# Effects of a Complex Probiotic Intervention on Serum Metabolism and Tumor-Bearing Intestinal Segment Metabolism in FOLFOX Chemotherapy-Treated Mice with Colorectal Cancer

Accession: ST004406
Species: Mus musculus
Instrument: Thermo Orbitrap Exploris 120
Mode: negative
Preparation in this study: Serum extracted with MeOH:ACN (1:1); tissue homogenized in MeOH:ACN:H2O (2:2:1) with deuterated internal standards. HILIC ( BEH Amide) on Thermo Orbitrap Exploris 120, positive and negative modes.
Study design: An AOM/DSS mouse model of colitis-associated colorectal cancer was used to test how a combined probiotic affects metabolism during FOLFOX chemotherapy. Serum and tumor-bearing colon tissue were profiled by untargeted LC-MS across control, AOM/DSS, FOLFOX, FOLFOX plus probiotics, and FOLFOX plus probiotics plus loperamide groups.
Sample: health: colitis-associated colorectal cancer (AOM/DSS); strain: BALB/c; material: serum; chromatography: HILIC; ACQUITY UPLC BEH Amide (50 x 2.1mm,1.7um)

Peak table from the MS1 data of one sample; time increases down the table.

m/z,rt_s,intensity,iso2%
112.015,176,5.2e4,-
301.216,176,5.2e4,-
326.144,176,4.1e5,-
283.029,176,2.2e5,-
304.235,176,1.6e5,-
301.201,176,1.1e5,-
314.063,176,8.4e4,-
374.990,176,4.7e4,-
208.984,177,4.9e5,-
452.081,177,1.9e5,-
119.976,177,1.4e5,-
261.027,177,1.4e5,-
302.072,177,1.1e5,-
858.544,177,8.6e4,-
398.122,177,8.4e4,-
683.099,177,7.0e4,-
270.251,177,4.4e4,-
257.938,177,3.7e4,-
213.012,178,1.2e6,-
245.113,178,3.3e5,-
323.134,178,2.7e5,-
102.056,178,1.8e5,-
229.007,178,1.2e5,-
365.088,178,1.2e5,-
217.082,178,9.8e4,-
407.130,178,9.6e4,-
425.122,178,5.4e4,-
415.305,178,4.8e4,-
106.041,178,4.6e4,-
297.279,178,3.4e4,-
182.988,178,3.3e4,-
278.220,178,3.0e4,-
341.083,178,8.0e5,-
274.060,178,3.5e5,-
258.082,178,1.3e5,-
224.958,178,5.5e4,-
143.991,178,5.3e4,-
255.249,178,3.5e4,-
199.037,179,1.1e6,-
735.907,179,2.4e5,-
162.939,179,2.0e5,-
307.083,179,1.8e5,-
260.023,179,1.0e5,-
335.078,179,6.4e4,-
162.982,179,5.3e4,-
160.061,179,4.7e4,-
236.970,179,4.3e4,-
769.949,180,3.0e5,-
739.938,180,2.6e5,-
378.240,180,1.1e5,-
278.087,181,6.7e5,-
180.066,181,4.2e5,-
528.277,181,3.7e5,-
260.077,181,2.4e5,-
225.061,181,1.3e5,-
244.082,181,9.6e4,-
137.024,181,5.8e4,-
253.092,181,1.7e6,-
101.024,181,1.5e6,-
271.106,181,1.1e6,-
313.113,181,6.5e5,-
71.014,181,6.5e5,-
244.058,181,5.3e5,-
87.008,181,3.9e5,-
188.082,181,3.5e5,-
217.022,181,3.2e5,-
177.040,181,3.2e5,-
189.066,181,2.9e5,-
198.074,181,2.3e5,-
303.077,181,2.0e5,-
278.043,181,1.9e5,-
223.081,181,1.6e5,-
147.946,181,1.4e5,-
218.021,181,1.3e5,-
352.212,181,1.1e5,-
235.120,181,1.1e5,-
181.071,181,9.9e4,-
267.089,181,9.5e4,-
495.303,181,9.5e4,-
465.968,181,8.6e4,-
200.032,181,8.5e4,-
207.050,181,8.4e4,-
215.014,181,7.0e4,-
726.744,181,6.4e4,-
203.014,181,6.3e4,-
414.954,181,4.6e4,-
298.246,181,4.3e4,-
744.850,182,1.4e6,48
410.001,182,1.1e6,19
507.979,182,8.8e5,36
882.762,182,6.4e5,-
246.020,182,6.3e5,9
434.946,182,5.7e5,-
336.970,182,4.6e5,-
605.956,182,4.3e5,-
312.024,182,3.7e5,-
411.089,182,3.4e5,-
982.730,182,3.0e5,49
353.208,182,2.6e5,-
510.932,182,2.3e5,-
238.993,182,2.2e5,-
228.063,182,2.2e5,-
356.939,182,2.2e5,-
534.882,182,2.1e5,-
703.932,182,2.0e5,-
314.979,182,1.8e5,-
690.809,182,1.8e5,-
212.956,182,1.8e5,-
391.151,182,1.7e5,-
1080.704,182,1.6e5,-
736.792,182,1.6e5,-
299.001,182,1.4e5,-
377.209,182,1.3e5,-
436.944,182,1.3e5,-
843.830,182,1.3e5,-
453.895,182,1.3e5,-
379.224,182,1.2e5,-
510.884,182,1.2e5,-
885.746,182,1.1e5,-
396.979,182,1.1e5,-
97.977,182,9.9e4,-
552.873,182,9.7e4,-
608.910,182,9.4e4,-
592.830,182,9.4e4,-
412.906,182,8.8e4,-
903.728,182,8.8e4,-
209.066,182,8.8e4,-
171.006,182,8.0e4,-
842.751,182,8.0e4,-
757.758,182,7.4e4,-
768.812,182,7.1e4,-
338.968,182,7.1e4,-
199.001,182,6.9e4,-
924.688,182,6.7e4,-
243.074,182,6.6e4,-
592.932,182,6.4e4,-
242.006,182,5.9e4,-
171.027,182,5.4e4,-
672.794,182,4.6e4,-
110.024,182,4.4e4,-
148.040,182,4.1e4,-
146.024,182,3.8e4,-
686.808,183,1.8e6,51
310.933,183,1.7e6,18
588.832,183,1.2e6,43
407.986,183,1.2e6,-
505.962,183,1.2e6,-
784.785,183,1.1e6,62
187.001,183,1.0e6,-
392.879,183,9.4e5,31
603.939,183,7.4e5,-
142.975,183,7.1e5,-
490.856,183,6.8e5,34
604.863,183,6.6e5,47
114.980,183,5.4e5,-
454.916,183,5.1e5,-
310.009,183,3.9e5,-
159.965,183,3.8e5,-
532.923,183,3.8e5,-
980.738,183,3.3e5,-
701.915,183,3.2e5,-
337.053,183,2.8e5,-
436.905,183,2.4e5,-
128.071,183,2.3e5,-
409.984,183,2.3e5,-
412.956,183,2.2e5,-
630.900,183,2.1e5,-
338.928,183,1.9e5,-
741.850,183,1.9e5,-
742.774,183,1.8e5,-
196.058,183,1.7e5,-
480.931,183,1.7e5,-
494.955,183,1.6e5,-
238.092,183,1.6e5,-
452.900,183,1.5e5,-
886.746,183,1.4e5,-
463.952,183,1.3e5,-
1082.698,183,1.2e5,-
561.929,183,1.2e5,-
840.751,183,1.2e5,-
644.798,183,1.2e5,-
382.954,183,1.2e5,-
551.873,183,1.0e5,-
839.827,183,1.0e5,-
188.999,183,1.0e5,-
355.918,183,1.0e5,-
172.985,183,9.9e4,-
381.240,183,9.9e4,-
441.973,183,9.8e4,-
490.912,183,9.7e4,-
855.731,183,9.6e4,-
643.874,183,9.0e4,-
824.721,183,8.9e4,-
210.962,183,8.5e4,-
365.975,183,7.6e4,-
132.946,183,7.4e4,-
756.761,183,7.1e4,-
689.782,183,6.9e4,-
262.048,183,6.8e4,-
287.051,183,6.5e4,-
